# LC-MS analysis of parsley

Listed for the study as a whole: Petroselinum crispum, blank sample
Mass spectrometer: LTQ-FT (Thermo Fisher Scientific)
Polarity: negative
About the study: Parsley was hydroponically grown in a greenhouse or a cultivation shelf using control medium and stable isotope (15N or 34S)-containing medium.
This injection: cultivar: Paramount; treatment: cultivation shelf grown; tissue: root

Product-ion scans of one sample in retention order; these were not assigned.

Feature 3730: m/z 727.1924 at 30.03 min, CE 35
321.064 Th, 5; 386.949 Th, 6; 405.050 Th, 6; 623.248 Th, 11; 685.325 Th, 3; 709.242 Th, 100

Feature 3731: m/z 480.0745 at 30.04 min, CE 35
197.043 Th, 8; 198.097 Th, 8; 232.205 Th, 4; 240.106 Th, 5; 263.037 Th, 4; 284.196 Th, 4; 327.205 Th, 4; 350.135 Th, 5; 352.197 Th, 7; 370.195 Th, 48; 396.316 Th, 7; 402.278 Th, 22; 414.260 Th, 83; 418.350 Th, 3; 433.248 Th, 4; 436.136 Th, 100; 446.264 Th, 6; 462.187 Th, 20

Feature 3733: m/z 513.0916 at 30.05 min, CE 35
225.074 Th, 4; 351.263 Th, 4; 373.121 Th, 100; 423.165 Th, 3

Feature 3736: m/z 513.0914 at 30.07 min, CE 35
225.038 Th, 4; 373.098 Th, 100

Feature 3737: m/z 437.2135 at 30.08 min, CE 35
174.869 Th, 5; 181.023 Th, 4; 216.981 Th, 5; 218.133 Th, 100; 258.969 Th, 6; 271.102 Th, 5; 303.172 Th, 4; 319.011 Th, 7; 337.032 Th, 24; 371.386 Th, 4; 391.239 Th, 12; 393.370 Th, 6; 403.140 Th, 14; 419.262 Th, 9

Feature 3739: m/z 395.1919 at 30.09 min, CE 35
215.114 Th, 7; 233.246 Th, 11; 241.117 Th, 5; 243.096 Th, 4; 349.261 Th, 100; 351.290 Th, 5; 377.186 Th, 6

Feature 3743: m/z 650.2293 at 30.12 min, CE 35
218.135 Th, 15; 431.267 Th, 100

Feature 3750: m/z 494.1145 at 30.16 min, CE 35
304.218 Th, 3; 429.418 Th, 5; 431.251 Th, 100; 447.013 Th, 3; 475.294 Th, 4; 475.921 Th, 4

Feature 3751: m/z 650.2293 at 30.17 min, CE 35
218.177 Th, 13; 431.222 Th, 100

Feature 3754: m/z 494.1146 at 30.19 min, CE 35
431.242 Th, 100; 450.181 Th, 4; 475.196 Th, 3

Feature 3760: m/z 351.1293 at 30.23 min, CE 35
171.052 Th, 5; 189.065 Th, 85; 231.063 Th, 11; 261.052 Th, 31; 291.127 Th, 100

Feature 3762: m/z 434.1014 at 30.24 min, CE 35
125.086 Th, 5; 149.998 Th, 9; 151.075 Th, 3; 167.039 Th, 7; 168.002 Th, 27; 168.993 Th, 10; 179.013 Th, 4; 223.093 Th, 5; 239.066 Th, 13; 257.120 Th, 24; 258.116 Th, 5; 283.148 Th, 8; 301.098 Th, 100; 302.125 Th, 23; 343.239 Th, 3; 389.203 Th, 7; 415.125 Th, 57; 416.206 Th, 19

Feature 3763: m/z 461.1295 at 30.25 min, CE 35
151.972 Th, 4; 166.997 Th, 63; 270.153 Th, 3; 271.178 Th, 6; 279.173 Th, 5; 311.219 Th, 4; 329.114 Th, 16; 341.171 Th, 4; 403.217 Th, 100; 417.263 Th, 11; 425.329 Th, 4; 443.240 Th, 21

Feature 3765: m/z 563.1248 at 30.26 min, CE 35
355.225 Th, 11; 519.312 Th, 100

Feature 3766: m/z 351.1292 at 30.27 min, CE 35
127.129 Th, 3; 171.092 Th, 4; 189.111 Th, 77; 231.076 Th, 9; 261.047 Th, 27; 291.130 Th, 100

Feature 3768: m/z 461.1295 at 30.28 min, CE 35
152.047 Th, 8; 152.907 Th, 4; 160.974 Th, 3; 167.039 Th, 77; 271.036 Th, 6; 293.176 Th, 5; 311.040 Th, 3; 329.146 Th, 25; 403.185 Th, 100; 417.328 Th, 11; 443.143 Th, 20

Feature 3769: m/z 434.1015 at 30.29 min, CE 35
150.009 Th, 6; 151.052 Th, 4; 167.044 Th, 7; 167.966 Th, 35; 169.073 Th, 14; 179.060 Th, 4; 223.148 Th, 4; 239.107 Th, 14; 240.193 Th, 4; 257.081 Th, 23; 258.190 Th, 6; 283.104 Th, 9; 284.198 Th, 4; 301.120 Th, 100; 302.139 Th, 28; 389.247 Th, 8; 390.282 Th, 4; 415.224 Th, 58; 416.216 Th, 27

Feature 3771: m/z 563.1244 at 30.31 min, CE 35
355.232 Th, 16; 516.971 Th, 7; 519.198 Th, 100

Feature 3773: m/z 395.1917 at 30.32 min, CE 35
233.046 Th, 4; 241.074 Th, 5; 335.285 Th, 5; 349.275 Th, 100; 375.157 Th, 5

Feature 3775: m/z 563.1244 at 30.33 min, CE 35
355.056 Th, 11; 356.237 Th, 14; 517.075 Th, 4; 518.010 Th, 6; 519.428 Th, 6; 520.225 Th, 100; 546.077 Th, 4

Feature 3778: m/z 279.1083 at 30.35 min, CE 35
88.930 Th, 6; 100.957 Th, 7; 112.945 Th, 6; 116.980 Th, 100; 119.023 Th, 5; 143.030 Th, 4; 158.967 Th, 9

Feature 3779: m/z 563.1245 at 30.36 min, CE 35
355.206 Th, 14; 356.245 Th, 12; 518.079 Th, 4; 519.229 Th, 6; 520.322 Th, 100

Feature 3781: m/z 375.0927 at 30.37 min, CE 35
167.026 Th, 3; 173.035 Th, 5; 195.070 Th, 4; 210.886 Th, 4; 213.125 Th, 3; 287.126 Th, 4; 311.233 Th, 3; 315.201 Th, 18; 329.178 Th, 100; 331.084 Th, 5; 339.130 Th, 6; 345.380 Th, 3; 357.353 Th, 10

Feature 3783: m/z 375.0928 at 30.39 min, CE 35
280.891 Th, 3; 309.296 Th, 3; 315.200 Th, 5; 329.170 Th, 100; 332.175 Th, 4; 339.284 Th, 8; 357.040 Th, 5

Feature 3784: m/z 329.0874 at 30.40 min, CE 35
166.987 Th, 100

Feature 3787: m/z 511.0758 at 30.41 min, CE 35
349.226 Th, 3; 373.158 Th, 100; 465.194 Th, 3

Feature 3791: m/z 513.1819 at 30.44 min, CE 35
189.099 Th, 13; 261.013 Th, 5; 291.187 Th, 23; 351.193 Th, 100; 373.091 Th, 8; 375.135 Th, 10

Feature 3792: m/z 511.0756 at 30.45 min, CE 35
373.101 Th, 100; 464.141 Th, 4; 465.213 Th, 6

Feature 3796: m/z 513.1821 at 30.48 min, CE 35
189.020 Th, 14; 261.036 Th, 5; 291.138 Th, 22; 351.132 Th, 100; 373.138 Th, 5; 375.143 Th, 9

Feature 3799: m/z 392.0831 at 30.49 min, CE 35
139.079 Th, 30; 167.189 Th, 10; 180.146 Th, 15; 211.093 Th, 18; 222.991 Th, 15; 229.267 Th, 14; 229.981 Th, 53; 247.055 Th, 20; 259.241 Th, 33; 262.077 Th, 24; 277.255 Th, 58; 288.281 Th, 13; 299.240 Th, 35; 306.123 Th, 52; 316.361 Th, 16; 319.248 Th, 34; 345.109 Th, 46; 346.129 Th, 76; 348.105 Th, 71; 349.257 Th, 35; 355.994 Th, 23; 358.116 Th, 100
